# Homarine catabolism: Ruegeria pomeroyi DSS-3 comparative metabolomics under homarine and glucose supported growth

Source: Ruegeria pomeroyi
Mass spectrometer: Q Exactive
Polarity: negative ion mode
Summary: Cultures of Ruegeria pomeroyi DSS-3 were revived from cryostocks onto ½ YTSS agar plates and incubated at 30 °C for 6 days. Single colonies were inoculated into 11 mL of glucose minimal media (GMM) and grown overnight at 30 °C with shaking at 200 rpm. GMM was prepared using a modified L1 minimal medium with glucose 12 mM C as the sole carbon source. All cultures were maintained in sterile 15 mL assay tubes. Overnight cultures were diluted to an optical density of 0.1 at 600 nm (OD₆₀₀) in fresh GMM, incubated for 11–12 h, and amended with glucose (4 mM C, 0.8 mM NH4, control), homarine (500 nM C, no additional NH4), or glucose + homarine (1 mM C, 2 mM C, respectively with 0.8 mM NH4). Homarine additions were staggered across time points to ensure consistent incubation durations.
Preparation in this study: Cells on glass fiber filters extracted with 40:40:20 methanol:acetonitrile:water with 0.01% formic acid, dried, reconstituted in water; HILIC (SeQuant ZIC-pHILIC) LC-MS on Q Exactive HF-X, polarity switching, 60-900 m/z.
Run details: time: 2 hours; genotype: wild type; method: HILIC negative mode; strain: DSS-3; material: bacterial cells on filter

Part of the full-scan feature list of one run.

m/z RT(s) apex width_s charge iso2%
191.093 304 5.4e4 29 - -
134.059 304 5.2e4 9 - -
164.082 304 4.4e4 9 - -
110.043 304 4.3e4 9 - -
187.097 304 4.3e4 5 - -
188.057 304 4.1e4 8 - -
94.029 304 4.1e4 23 - -
204.089 304 3.5e4 6 - -
61.017 305 2.8e5 6 - -
94.931 305 4.3e4 7 - -
156.996 305 3.9e4 10 - -
78.966 307 1.6e5 189 - -
158.071 307 5.0e4 26 - -
79.956 309 6.1e4 28 - -
95.028 309 3.4e4 12 - -
80.011 311 8.2e4 21 - -
95.983 311 7.6e4 36 - -
84.044 311 4.2e4 9 - -
116.034 311 3.4e4 12 - -
93.000 312 8.5e4 19 - -
61.026 312 4.4e4 21 - -
210.913 312 3.8e4 11 - -
146.054 312 3.4e4 9 - -
176.082 312 3.3e4 8 - -
87.008 313 4.8e4 109 - -
94.962 314 3.5e4 13 - -
239.140 315 9.7e4 161 - -
292.192 315 7.6e4 37 - -
108.038 315 5.0e4 28 - -
94.029 315 4.8e4 32 - -
84.027 315 4.2e4 28 - -
137.046 315 4.1e4 11 - -
157.011 315 3.5e4 15 - -
346.923 316 4.3e4 15 - -
128.009 316 4.2e4 28 - -
61.017 317 1.8e5 6 - -
63.999 317 6.1e4 143 - -
114.935 317 4.8e4 61 - -
115.050 317 4.4e4 26 - -
336.899 318 6.3e4 27 - -
